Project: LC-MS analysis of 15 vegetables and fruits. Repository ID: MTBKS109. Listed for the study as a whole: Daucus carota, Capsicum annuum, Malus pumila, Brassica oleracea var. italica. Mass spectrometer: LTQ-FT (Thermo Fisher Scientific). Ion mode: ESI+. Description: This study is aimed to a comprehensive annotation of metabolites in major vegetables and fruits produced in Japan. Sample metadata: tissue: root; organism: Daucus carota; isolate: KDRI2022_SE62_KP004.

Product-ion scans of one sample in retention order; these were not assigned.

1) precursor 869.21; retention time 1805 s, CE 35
329.16 <5> 423.16 <7> 557.17 <8>
575.15 <100>

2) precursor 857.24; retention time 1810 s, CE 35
298.13 <6> 312.10 <5> 384.07 <16>
401.07 <100>

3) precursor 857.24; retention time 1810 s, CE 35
298.09 <6> 312.07 <5> 384.08 <18>
385.19 <4> 401.13 <100> 402.13 <27>

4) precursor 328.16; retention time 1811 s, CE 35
102.93 <6> 148.80 <39> 309.69 <10>
310.75 <100>

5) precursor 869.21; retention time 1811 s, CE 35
329.09 <6> 423.14 <7> 557.27 <6>
575.11 <100>

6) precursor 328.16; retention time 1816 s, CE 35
102.82 <5> 148.81 <43> 269.05 <2>
283.21 <2> 310.10 <29> 310.74 <100>

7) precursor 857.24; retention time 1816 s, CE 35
286.12 <2> 298.12 <6> 312.04 <5>
384.08 <15> 401.09 <100>

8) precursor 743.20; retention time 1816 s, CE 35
287.12 <100> 430.93 <3> 449.09 <21>
581.04 <16>

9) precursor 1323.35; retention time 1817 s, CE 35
419.17 <6> 447.09 <7> 555.12 <5>
573.14 <100> 735.20 <31> 867.09 <97>
1029.09 <40> 1191.24 <18>

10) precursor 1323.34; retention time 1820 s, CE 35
419.14 <5> 421.09 <3> 447.18 <10>
555.22 <3> 573.10 <98> 735.10 <29>
867.10 <100> 1029.13 <42> 1191.29 <16>

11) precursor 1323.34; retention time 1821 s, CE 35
419.07 <4> 447.12 <8> 545.24 <3>
555.19 <3> 573.12 <94> 574.14 <21>
735.13 <30> 736.17 <7> 867.12 <100>
868.14 <25> 1029.11 <44> 1030.17 <11>
1191.17 <19> 1192.27 <6>

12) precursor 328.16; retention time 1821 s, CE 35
102.91 <6> 148.91 <45> 309.98 <14>
310.68 <100>
